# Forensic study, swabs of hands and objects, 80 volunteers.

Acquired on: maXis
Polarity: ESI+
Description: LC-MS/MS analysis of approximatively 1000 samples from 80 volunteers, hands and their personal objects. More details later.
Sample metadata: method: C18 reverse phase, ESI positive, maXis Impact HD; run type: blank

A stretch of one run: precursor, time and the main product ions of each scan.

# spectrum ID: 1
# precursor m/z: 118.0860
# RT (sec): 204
mass/charge	height
111.9408	3.1
116.0068	9.4
118.0840	100.0
$$$$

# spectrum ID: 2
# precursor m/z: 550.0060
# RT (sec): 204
mass/charge	height
236.9619	69.1
257.0976	42.7
268.9155	39.1
284.0395	48.2
288.9554	58.2
296.9749	40.9
303.2459	50.0
337.1004	38.2
338.1121	51.8
342.9396	49.1
358.2968	52.7
362.9893	69.1
364.0581	40.0
384.4422	40.9
396.0066	46.4
407.0001	78.2
474.1157	42.7
490.5524	40.0
511.5046	47.3
514.5573	58.2
518.9814	46.4
519.0318	44.6
519.5114	41.8
526.9413	40.0
526.9778	100.0
527.4845	50.0
528.0097	67.3
528.5032	47.3
531.5027	59.1
538.5081	46.4
538.9695	40.0
539.4865	47.3
539.8236	50.9
540.4889	53.6
540.9742	47.3
541.5015	49.1
$$$$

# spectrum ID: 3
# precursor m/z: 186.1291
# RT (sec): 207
mass/charge	height
86.9514	34.2
97.9908	38.0
99.0570	29.3
112.1071	32.6
125.0602	41.8
127.0923	34.2
127.9871	31.5
135.0861	39.7
143.9995	34.8
145.1040	55.4
145.9952	32.1
153.0488	25.5
162.0091	48.9
163.1159	71.2
163.9386	24.5
164.0583	27.7
164.1108	34.8
165.0017	20.1
166.0631	29.9
170.0575	31.0
170.9920	36.4
181.1221	100.0
182.1268	20.1
186.1328	66.8
$$$$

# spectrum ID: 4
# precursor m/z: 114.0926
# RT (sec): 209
mass/charge	height
94.0414	51.4
107.3821	62.4
114.0918	100.0
$$$$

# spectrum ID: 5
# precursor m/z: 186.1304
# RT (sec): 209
mass/charge	height
84.9627	29.4
90.0423	25.5
93.0396	19.9
93.0684	10.0
99.0621	18.2
103.0553	14.7
106.8964	19.9
106.9951	22.5
109.0529	16.0
109.0663	14.7
122.0725	22.1
123.0783	17.3
125.9843	24.7
126.9545	28.1
127.0936	53.7
129.0664	18.2
143.9983	40.3
145.1012	37.2
145.1292	31.2
146.1031	17.3
151.0777	19.5
155.0619	21.6
161.9692	17.7
162.0072	22.9
163.1152	100.0
164.1217	31.6
166.0014	26.4
175.0630	20.3
177.0174	16.0
180.0208	19.0
181.1205	60.6
186.1291	52.8
$$$$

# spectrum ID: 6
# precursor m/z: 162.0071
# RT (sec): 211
mass/charge	height
76.9941	30.9
84.9572	100.0
95.8894	77.9
100.0307	38.2
115.0537	67.6
131.0228	97.1
137.0569	80.9
139.9790	73.5
144.0010	70.6
$$$$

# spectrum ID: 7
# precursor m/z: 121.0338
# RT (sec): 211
mass/charge	height
79.0166	9.2
88.0250	100.0
91.8851	18.4
97.0283	97.9
97.0452	55.3
97.9245	17.7
102.9726	22.7
104.0141	26.2
$$$$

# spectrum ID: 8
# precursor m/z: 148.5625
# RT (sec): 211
mass/charge	height
115.0068	57.1
124.9911	92.2
125.0334	16.9
132.0007	74.0
133.0374	100.0
134.9704	63.6
$$$$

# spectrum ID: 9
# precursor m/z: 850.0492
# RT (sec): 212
mass/charge	height
175.0078	34.5
175.9822	32.7
227.0400	35.8
241.1294	29.7
245.9347	21.2
282.0395	43.6
297.2318	27.3
316.9533	27.9
319.9225	26.7
328.9634	24.9
367.1596	21.2
378.9582	39.4
412.0930	36.4
431.9551	31.5
454.9180	30.9
458.3674	25.5
468.8495	20.0
469.9693	26.7
474.7693	30.9
488.4851	37.6
503.9747	23.0
536.8070	30.3
583.9870	38.2
637.3024	21.2
675.9698	43.0
685.4783	20.6
687.7911	30.3
693.9671	19.4
744.0275	19.4
755.2011	29.7
758.7178	25.5
785.5125	21.2
792.5201	28.5
808.0111	100.0
808.1145	23.0
825.6248	20.0
$$$$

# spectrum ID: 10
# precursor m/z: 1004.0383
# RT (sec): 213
mass/charge	height
338.1120	14.8
341.1711	29.6
349.2671	23.1
368.7765	19.5
423.0075	30.8
447.0449	33.7
467.0005	13.0
481.5548	32.0
512.0935	29.0
517.1533	19.5
580.9836	14.8
581.0699	18.3
621.9048	20.7
636.9311	24.3
702.1183	34.9
712.4432	32.5
729.4108	32.0
791.1832	14.2
795.1077	21.9
797.1887	16.6
811.1180	26.0
812.2450	22.5
850.9717	23.1
855.8265	27.2
865.9344	22.5
877.8618	31.4
897.2153	23.1
909.8890	13.0
940.2090	23.1
941.5017	37.3
942.8318	33.7
943.9885	100.0
944.0484	56.8
944.9907	17.2
945.0491	16.0
959.2551	17.2
$$$$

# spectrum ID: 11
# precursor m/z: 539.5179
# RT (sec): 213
mass/charge	height
167.9434	20.3
186.9821	23.7
243.0161	20.8
253.1191	27.5
259.9451	18.6
260.8660	20.8
283.1255	20.3
294.8820	18.6
319.9331	25.4
320.9224	19.5
321.9167	20.8
339.2132	24.6
389.0120	23.3
396.9921	34.3
414.9267	17.4
416.8483	21.2
436.9396	21.2
439.0989	19.1
451.4986	25.9
454.9154	20.3
464.2337	24.6
477.1937	22.0
480.9748	39.4
491.8035	16.5
498.4843	38.5
498.5938	25.4
498.9865	23.7
507.4983	100.0
507.9453	19.1
508.0126	20.3
508.4831	18.6
509.9904	44.9
510.3990	19.9
520.5131	21.6
521.4912	28.0
528.6995	24.6
$$$$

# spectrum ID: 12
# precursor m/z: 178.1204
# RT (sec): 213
mass/charge	height
83.0877	16.8
97.9953	36.0
119.0518	31.7
140.9969	29.2
144.0011	37.3
150.0131	31.7
159.0478	36.0
161.0598	36.6
161.0926	25.5
178.1220	100.0
$$$$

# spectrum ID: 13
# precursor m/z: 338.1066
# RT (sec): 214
mass/charge	height
82.0275	85.3
151.0949	98.7
176.9673	70.7
195.0148	56.0
204.9117	57.3
207.0744	77.4
233.9421	96.0
236.0081	74.7
261.0395	72.0
291.1628	61.3
292.2798	66.7
300.9448	62.7
301.0759	41.3
306.9961	61.3
308.9008	92.1
311.8707	50.7
313.2131	20.0
315.0311	9.3
318.6687	73.3
330.9170	65.4
338.1067	100.0
$$$$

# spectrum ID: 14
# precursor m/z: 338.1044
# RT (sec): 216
mass/charge	height
113.1364	77.6
125.9866	83.6
167.0763	91.1
167.1354	13.4
178.0001	59.7
181.8933	47.7
182.0166	97.0
190.8702	50.7
196.7676	59.7
229.0333	67.1
238.0402	82.1
239.1302	83.6
269.0230	22.4
275.0789	53.7
303.1697	100.0
306.9612	49.2
313.2095	40.3
313.8889	56.7
331.2099	25.4
$$$$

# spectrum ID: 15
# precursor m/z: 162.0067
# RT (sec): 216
mass/charge	height
84.9426	30.8
84.9598	100.0
89.0398	43.3
97.9993	45.0
125.9844	48.3
128.0545	46.7
128.0860	55.8
140.0190	43.3
142.9740	55.0
143.9980	98.3
145.9110	8.3
145.9566	36.7
149.0687	58.3
151.0607	54.2
$$$$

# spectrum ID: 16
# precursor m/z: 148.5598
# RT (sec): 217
mass/charge	height
105.0303	74.1
116.0068	100.0
132.0008	70.4
145.0430	54.3
146.0575	79.1
$$$$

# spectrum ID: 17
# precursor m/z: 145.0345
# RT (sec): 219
mass/charge	height
84.9598	37.0
104.0142	21.2
104.0608	6.1
122.0210	41.2
124.0179	35.8
125.9889	62.4
138.9883	24.2
145.0358	100.0
$$$$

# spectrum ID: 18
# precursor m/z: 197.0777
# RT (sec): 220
mass/charge	height
136.0419	35.4
151.0363	32.3
165.0629	13.3
166.9531	50.0
167.0584	29.7
174.9974	30.4
180.1469	27.9
182.8598	39.2
193.0102	46.8
197.0766	100.0
$$$$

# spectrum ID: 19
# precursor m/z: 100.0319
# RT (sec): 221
mass/charge	height
88.0222	100.0
$$$$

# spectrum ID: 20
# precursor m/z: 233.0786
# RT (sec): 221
mass/charge	height
116.0153	47.4
125.0334	41.5
136.0882	40.7
167.9537	31.9
172.9600	34.1
212.9569	34.8
217.1430	11.9
221.0151	17.8
233.0789	100.0
$$$$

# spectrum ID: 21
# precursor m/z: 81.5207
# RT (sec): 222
mass/charge	height
79.0184	78.9
80.0183	100.0
$$$$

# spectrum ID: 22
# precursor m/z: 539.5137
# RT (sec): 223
mass/charge	height
179.0121	46.6
219.0866	42.4
225.9243	38.1
246.9085	44.9
246.9491	55.9
247.9466	43.2
282.0597	44.1
294.3670	47.5
298.9000	45.8
324.7802	35.6
339.0706	50.0
339.9424	44.9
340.8630	42.4
341.2191	43.2
342.9140	50.8
347.0123	61.0
368.8798	37.3
395.4791	69.5
395.8921	41.5
401.8274	41.5
421.9700	50.0
441.9740	44.9
463.0826	45.8
489.1140	36.5
496.2975	42.4
498.4774	84.8
498.9671	38.1
499.3001	44.9
507.5012	100.0
507.9880	51.7
510.0030	99.2
510.1210	68.7
516.4984	49.1
519.0062	70.4
519.5297	38.1
520.3502	57.6
$$$$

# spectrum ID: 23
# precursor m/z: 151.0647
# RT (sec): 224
mass/charge	height
84.9609	56.8
88.0129	55.4
90.9026	33.8
109.0177	67.6
110.0204	81.1
114.9685	67.6
115.9610	75.7
117.8510	73.0
128.9829	86.5
131.0251	100.0
131.9277	60.8
132.0076	89.2
133.0076	87.9
140.0590	74.3
149.0711	86.5
$$$$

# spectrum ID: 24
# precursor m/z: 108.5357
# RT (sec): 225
mass/charge	height
77.0202	90.8
87.0013	89.5
97.0256	100.0
101.0272	38.2
$$$$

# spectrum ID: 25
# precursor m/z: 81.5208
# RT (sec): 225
mass/charge	height
79.0171	100.0
79.5192	59.5
$$$$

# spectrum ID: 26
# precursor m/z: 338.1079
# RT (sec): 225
mass/charge	height
82.0257	25.0
140.9898	47.1
176.9645	33.6
179.0411	27.9
194.9508	40.0
212.0931	36.4
212.9045	46.4
217.0872	30.7
232.9639	16.4
236.0049	12.9
247.0737	34.3
250.0197	49.3
251.0580	30.7
253.0684	38.6
259.0518	27.1
259.0774	7.1
261.0489	15.0
267.0474	25.7
278.1237	30.7
279.0128	20.0
281.8524	50.7
284.1164	26.4
286.0429	47.1
293.0856	42.9
295.0491	60.0
296.7350	45.7
314.8545	20.0
320.2887	31.4
321.1716	33.6
333.2460	41.4
338.1048	100.0
$$$$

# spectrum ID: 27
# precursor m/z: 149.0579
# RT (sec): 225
mass/charge	height
78.9971	87.1
97.9874	44.4
104.0060	100.0
130.0054	61.1
131.0114	88.9
$$$$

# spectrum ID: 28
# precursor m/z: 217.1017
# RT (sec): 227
mass/charge	height
105.0352	31.2
116.0152	34.7
121.1037	42.8
125.0133	12.1
129.9759	20.2
133.9630	22.0
134.0136	32.4
135.8331	25.4
159.0778	39.3
165.9988	20.8
167.0325	17.3
169.9794	22.0
201.1134	28.3
201.1895	32.4
217.1007	100.0
$$$$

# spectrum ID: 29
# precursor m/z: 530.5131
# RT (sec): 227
mass/charge	height
277.1493	27.8
281.1514	28.6
295.2227	23.8
299.9103	27.8
300.7853	15.1
302.1176	15.1
339.2151	46.0
346.0046	34.1
354.2435	47.6
370.9853	23.8
377.0866	36.5
383.1482	51.6
391.8352	36.5
395.4795	32.5
395.9857	37.3
405.9729	23.0
412.4714	37.3
436.9718	48.4
439.9897	23.0
443.4825	47.6
448.0447	28.6
451.4594	58.0
451.4975	38.1
455.0059	39.7
473.2707	33.3
484.1614	61.1
485.3651	17.5
490.2869	25.4
502.9654	40.5
507.1917	39.7
507.5186	44.4
509.9981	24.6
511.0177	37.3
517.4956	48.4
518.9934	100.0
528.0219	49.2
$$$$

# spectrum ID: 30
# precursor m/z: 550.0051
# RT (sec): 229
mass/charge	height
133.9686	29.7
150.9627	39.8
184.0766	34.4
259.9098	46.1
305.0482	32.0
313.8920	63.3
318.3453	47.7
339.2823	33.6
342.9207	43.0
365.1508	51.6
375.8875	30.5
395.4745	59.4
395.8873	36.7
405.1288	28.1
411.0399	50.0
428.0879	38.3
437.0305	32.8
443.1859	34.4
450.7761	32.0
454.9387	46.1
465.0216	45.3
482.0342	44.5
488.1682	42.2
507.3311	46.1
510.0122	42.2
519.0060	100.0
521.6423	41.4
526.9837	48.4
527.4789	57.8
528.0211	58.6
530.5013	46.1
530.9868	54.7
539.4672	59.4
540.4650	39.1
540.4998	46.9
545.9413	30.5
$$$$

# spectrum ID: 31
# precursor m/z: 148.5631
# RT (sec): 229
mass/charge	height
102.0507	92.2
130.0075	57.1
132.0016	100.0
$$$$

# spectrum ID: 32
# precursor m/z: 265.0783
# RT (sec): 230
mass/charge	height
122.9856	60.0
169.1949	86.1
174.9971	63.1
183.0154	66.2
184.0226	100.0
199.0690	70.8
202.0390	64.6
204.0501	63.1
243.0530	98.4
243.9929	61.5
$$$$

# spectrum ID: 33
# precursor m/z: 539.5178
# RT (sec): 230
mass/charge	height
95.0095	19.8
150.9603	20.2
168.9726	19.0
175.9925	22.4
229.9183	14.9
247.9276	19.0
298.2365	21.6
299.9176	17.2
313.1915	18.7
319.9399	25.0
321.0467	20.9
348.9919	16.8
389.9413	15.7
424.7587	17.5
431.9091	14.9
452.4912	19.4
452.9480	18.7
453.9640	17.2
453.9936	19.8
454.9048	24.6
454.9387	19.8
454.9879	14.9
498.4916	35.4
498.5621	16.4
498.9733	20.5
499.0112	18.3
507.4297	19.0
507.4936	100.0
509.9949	38.8
511.3509	16.0
518.2834	16.4
518.9993	21.6
519.4970	25.4
521.4925	22.8
528.1733	18.7
531.9171	19.8
$$$$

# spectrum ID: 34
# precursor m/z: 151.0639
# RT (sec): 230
mass/charge	height
103.9959	94.2
111.0088	55.9
122.0199	79.4
123.9665	78.0
128.0174	100.0
132.0008	80.9
133.0076	69.1
133.9676	50.0
137.0556	97.1
149.0616	80.9
$$$$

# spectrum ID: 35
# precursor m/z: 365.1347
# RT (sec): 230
mass/charge	height
81.0707	56.3
161.0194	46.5
163.9969	56.3
182.9215	56.3
193.1869	53.5
198.9486	62.0
199.0804	16.9
207.1430	100.0
220.9116	43.7
305.2881	52.1
317.1905	53.5
317.2188	60.6
321.2144	70.4
324.1569	59.2
329.8870	88.7
335.3142	8.5
337.2024	67.6
341.2408	43.7
348.1164	62.0
349.2039	62.0
353.0630	80.3
363.1728	95.8
363.2088	83.1
$$$$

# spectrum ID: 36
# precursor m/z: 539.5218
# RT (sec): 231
mass/charge	height
159.0453	29.3
178.0266	29.3
225.9540	40.8
233.0702	30.5
261.0522	27.0
314.8405	35.1
321.9167	24.7
330.9421	36.2
340.9251	39.6
341.9389	29.9
342.9247	26.4
358.2515	33.9
361.9068	24.7
368.4482	33.3
378.2542	32.2
385.9832	28.1
395.4844	48.9
418.9940	28.1
424.4724	27.6
431.8931	24.7
442.4753	50.0
451.4986	32.8
453.9348	30.5
489.4697	32.2
498.4897	60.4
498.9858	100.0
499.0128	25.9
504.0728	41.4
505.4931	33.3
507.4839	50.6
507.4917	33.9
508.0110	53.5
510.0040	35.1
510.5023	31.6
519.2258	26.4
519.5021	33.3
$$$$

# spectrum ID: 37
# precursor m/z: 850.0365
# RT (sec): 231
mass/charge	height
160.0950	53.6
293.1878	41.6
295.9172	39.2
327.9582	34.4
351.3991	44.8
358.9404	36.8
410.9437	36.0
424.7674	37.6
452.9655	43.2
469.9305	30.4
472.7487	33.6
481.4719	33.6
499.1798	35.2
515.1750	33.6
537.1893	35.2
544.8370	44.0
583.9678	32.8
586.2277	34.4
594.3658	38.4
598.9496	35.2
668.4055	41.6
693.3597	32.0
714.3918	37.6
731.0169	46.4
738.4312	42.4
744.4286	34.4
746.0839	46.4
751.0495	34.4
754.8296	32.8
762.8849	48.8
771.1210	32.8
787.1456	32.0
805.2688	39.2
805.3196	33.6
807.9869	100.0
808.9829	36.8
$$$$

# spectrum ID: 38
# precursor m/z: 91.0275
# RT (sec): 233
mass/charge	height
79.0170	86.9
80.2904	6.1
84.3335	25.3
85.4986	23.5
88.0226	100.0
88.0409	13.6
89.1654	8.0
$$$$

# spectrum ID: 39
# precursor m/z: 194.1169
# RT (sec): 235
mass/charge	height
97.9934	52.3
123.1181	31.1
131.0297	33.8
135.0490	38.4
135.1114	35.1
148.0197	43.0
180.0909	51.7
189.0401	37.1
194.1157	100.0
$$$$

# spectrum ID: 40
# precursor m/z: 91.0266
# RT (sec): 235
mass/charge	height
79.0182	24.8
88.0219	100.0
88.2705	2.9
88.4593	7.8
91.0278	22.2
$$$$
